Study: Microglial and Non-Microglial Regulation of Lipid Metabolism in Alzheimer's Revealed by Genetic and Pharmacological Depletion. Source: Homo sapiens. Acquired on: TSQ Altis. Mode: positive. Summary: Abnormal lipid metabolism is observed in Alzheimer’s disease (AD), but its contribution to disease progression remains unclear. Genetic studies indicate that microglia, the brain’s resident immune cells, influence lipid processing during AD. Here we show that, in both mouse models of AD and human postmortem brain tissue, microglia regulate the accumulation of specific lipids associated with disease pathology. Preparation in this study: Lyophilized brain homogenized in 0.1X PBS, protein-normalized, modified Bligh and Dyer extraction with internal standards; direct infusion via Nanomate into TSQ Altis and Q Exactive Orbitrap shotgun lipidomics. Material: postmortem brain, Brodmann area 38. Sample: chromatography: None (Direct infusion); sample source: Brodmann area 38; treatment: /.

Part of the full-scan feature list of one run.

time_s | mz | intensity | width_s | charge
339 | 872.9 | 2.0e5 | 5 | -
340 | 910.0 | 2.3e5 | 8 | -
340 | 939.3 | 1.8e5 | 6 | -
341 | 942.8 | 2.5e5 | 9 | -
341 | 825.0 | 2.1e5 | 18 | -
341 | 977.7 | 1.5e5 | 3 | -
341 | 886.1 | 2.5e5 | 39 | -
341 | 956.6 | 2.2e5 | 20 | -
342 | 959.4 | 2.6e5 | 14 | -
342 | 881.1 | 2.4e5 | 8 | -
342 | 879.3 | 2.3e5 | 6 | -
342 | 729.8 | 2.3e5 | 17 | -
343 | 966.5 | 2.4e5 | 6 | -
343 | 886.5 | 2.4e5 | 24 | -
343 | 905.1 | 2.4e5 | 12 | -
343 | 646.5 | 2.3e5 | 18 | -
343 | 953.0 | 2.3e5 | 9 | -
343 | 677.1 | 2.2e5 | 10 | -
344 | 940.7 | 2.5e5 | 293 | -
344 | 851.3 | 2.4e5 | 5 | -
344 | 981.6 | 2.4e5 | 19 | -
344 | 958.7 | 2.3e5 | 60 | -
344 | 942.0 | 2.2e5 | 6 | -
344 | 984.5 | 1.8e5 | 9 | -
345 | 892.5 | 2.5e5 | 20 | -
345 | 950.6 | 2.3e5 | 288 | -
345 | 659.1 | 2.5e5 | 17 | -
345 | 868.0 | 2.4e5 | 9 | -
345 | 665.9 | 2.3e5 | 8 | -
345 | 940.2 | 2.2e5 | 18 | -
345 | 880.3 | 2.1e5 | 10 | -
346 | 970.8 | 2.5e5 | 38 | -
346 | 716.4 | 2.5e5 | 16 | -
346 | 604.5 | 2.5e5 | 24 | -
346 | 620.5 | 2.4e5 | 7 | -
346 | 984.8 | 2.1e5 | 7 | -
346 | 888.4 | 2.1e5 | 26 | -
346 | 921.2 | 1.8e5 | 5 | -
347 | 969.7 | 2.5e5 | 18 | -
347 | 938.4 | 2.5e5 | 15 | -
347 | 608.5 | 2.4e5 | 7 | -
347 | 865.2 | 2.4e5 | 13 | -
347 | 610.1 | 2.2e5 | 12 | -
347 | 893.4 | 2.2e5 | 16 | -
347 | 967.0 | 1.9e5 | 12 | -
348 | 644.2 | 2.5e5 | 9 | -
349 | 633.1 | 2.5e5 | 6 | -
349 | 617.8 | 2.4e5 | 24 | -
349 | 991.5 | 2.2e5 | 14 | -
349 | 836.1 | 2.5e5 | 6 | -
349 | 612.3 | 2.5e5 | 25 | -
349 | 921.7 | 2.2e5 | 16 | -
349 | 958.4 | 1.8e5 | 6 | -
350 | 950.3 | 2.4e5 | 7 | 1
350 | 668.0 | 2.4e5 | 6 | -
350 | 700.2 | 2.0e5 | 14 | -
350 | 982.0 | 2.0e5 | 17 | -
351 | 971.6 | 2.5e5 | 35 | -
351 | 973.8 | 2.3e5 | 41 | -
352 | 657.1 | 2.5e5 | 16 | -
352 | 882.3 | 2.5e5 | 8 | -
352 | 978.0 | 2.2e5 | 27 | -
352 | 924.2 | 2.1e5 | 5 | -
353 | 927.5 | 2.5e5 | 50 | -
353 | 963.4 | 2.4e5 | 24 | -
353 | 994.8 | 2.2e5 | 35 | -
353 | 602.8 | 2.2e5 | 32 | -
353 | 668.7 | 1.3e5 | 12 | -
354 | 938.8 | 2.4e5 | 38 | -
354 | 688.1 | 2.3e5 | 11 | -
354 | 994.1 | 2.2e5 | 15 | -
354 | 654.9 | 2.1e5 | 10 | -
354 | 892.2 | 2.3e5 | 20 | -
354 | 983.6 | 2.2e5 | 12 | -
354 | 998.9 | 2.0e5 | 41 | -
355 | 933.9 | 2.4e5 | 7 | -
355 | 987.3 | 2.3e5 | 18 | -
356 | 979.3 | 2.4e5 | 13 | -
356 | 942.8 | 2.4e5 | 15 | -
356 | 663.9 | 2.1e5 | 16 | -
357 | 969.8 | 2.3e5 | 21 | -
357 | 906.2 | 1.9e5 | 18 | -
357 | 968.8 | 1.9e5 | 11 | -
358 | 986.7 | 2.4e5 | 24 | -
358 | 907.1 | 2.1e5 | 34 | -
358 | 954.0 | 1.9e5 | 6 | -
359 | 648.8 | 2.5e5 | 10 | -
359 | 725.9 | 2.4e5 | 10 | -
359 | 896.9 | 2.3e5 | 18 | -
359 | 935.2 | 2.3e5 | 13 | -
359 | 890.8 | 2.3e5 | 10 | -
359 | 968.5 | 2.2e5 | 10 | -
359 | 956.2 | 2.1e5 | 10 | -
360 | 945.1 | 2.2e5 | 3 | -
360 | 668.1 | 2.2e5 | 7 | -
360 | 951.1 | 2.1e5 | 9 | -
361 | 975.8 | 2.4e5 | 18 | -
361 | 961.1 | 2.4e5 | 18 | -
361 | 955.6 | 2.2e5 | 14 | -
362 | 666.1 | 2.4e5 | 27 | -
